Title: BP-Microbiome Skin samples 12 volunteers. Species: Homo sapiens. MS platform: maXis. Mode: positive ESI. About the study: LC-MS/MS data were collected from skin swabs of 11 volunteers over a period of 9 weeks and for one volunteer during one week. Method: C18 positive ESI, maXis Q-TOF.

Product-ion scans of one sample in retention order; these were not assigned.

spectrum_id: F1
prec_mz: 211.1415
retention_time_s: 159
m_z: [117.0876, 119.0576, 130.0877, 147.1310, 151.9735, 170.1046, 187.9768, 193.1550, 193.9267, 195.1180]
abundance: [92.0, 80.7, 90.3, 100.0, 64.5, 77.4, 58.1, 72.6, 80.7, 32.3]

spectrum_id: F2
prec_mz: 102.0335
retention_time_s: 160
m_z: [88.0213, 97.0305, 99.9619]
abundance: [100.0, 55.2, 29.6]

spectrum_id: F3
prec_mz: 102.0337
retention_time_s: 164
m_z: [79.0167, 80.0216, 84.9592, 88.0225, 97.0292]
abundance: [74.1, 71.4, 100.0, 41.1, 61.6]

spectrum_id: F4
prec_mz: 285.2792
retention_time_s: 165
m_z: [97.0713, 99.1130, 101.0600, 117.0876, 125.0952, 131.1021, 179.9931, 181.1578, 205.2066, 239.9359, 246.0497, 247.2424, 255.1313, 266.1551]
abundance: [88.9, 68.0, 63.9, 65.2, 62.5, 100.0, 54.1, 66.7, 69.4, 62.5, 61.1, 58.3, 54.1, 73.6]

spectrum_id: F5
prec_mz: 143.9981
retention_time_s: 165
m_z: [84.9592, 91.0225, 97.1027, 101.0261, 107.1422, 120.0401, 121.9652, 125.9861]
abundance: [38.2, 52.0, 27.6, 36.8, 13.8, 44.7, 100.0, 44.7]

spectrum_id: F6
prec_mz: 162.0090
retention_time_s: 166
m_z: [75.0251, 84.9684, 107.0447, 117.0510, 121.9688, 129.0548, 137.9869, 141.0110, 143.9924, 144.8516]
abundance: [89.6, 97.0, 73.1, 53.7, 82.1, 46.3, 68.7, 9.0, 89.6, 100.0]

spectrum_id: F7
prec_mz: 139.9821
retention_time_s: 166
m_z: [82.0203, 84.9600, 102.9191, 104.9701, 105.8948, 105.9480, 113.9638, 116.9682, 117.9712, 120.9828, 122.0303, 139.9791]
abundance: [17.9, 42.7, 13.2, 22.2, 2.6, 11.1, 23.5, 21.8, 19.2, 25.2, 23.1, 100.0]

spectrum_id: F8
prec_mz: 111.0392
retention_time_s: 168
m_z: [79.0200, 87.0049, 87.1035, 88.0244, 96.0107, 97.0125, 97.0282]
abundance: [30.4, 43.7, 31.1, 100.0, 31.1, 48.1, 46.7]

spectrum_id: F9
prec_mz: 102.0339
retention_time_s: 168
m_z: [79.0146, 84.9614, 88.0206, 100.1050]
abundance: [100.0, 98.5, 91.2, 29.4]

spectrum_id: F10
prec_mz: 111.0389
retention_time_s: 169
m_z: [87.0050, 88.0244, 96.0107, 97.9311, 99.0151, 99.0556, 100.0314]
abundance: [61.2, 100.0, 52.7, 26.4, 56.6, 9.3, 54.2]

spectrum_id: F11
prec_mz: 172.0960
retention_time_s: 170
m_z: [87.0423, 113.9383, 130.0005, 132.9592, 137.0916, 138.0733, 146.1656, 148.9790, 162.0330, 166.0379, 172.0988]
abundance: [54.0, 63.7, 23.0, 52.2, 26.5, 38.9, 8.9, 21.2, 41.6, 32.7, 100.0]

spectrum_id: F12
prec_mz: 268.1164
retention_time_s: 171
m_z: [85.1022, 97.1027, 101.0560, 151.9785, 172.0977, 181.0588, 186.1085, 187.0785, 194.0901, 212.0894, 228.0919, 247.1236, 249.1528, 268.1190]
abundance: [16.4, 12.9, 13.2, 13.5, 14.6, 16.2, 46.1, 12.9, 14.3, 12.9, 19.1, 18.3, 17.0, 100.0]
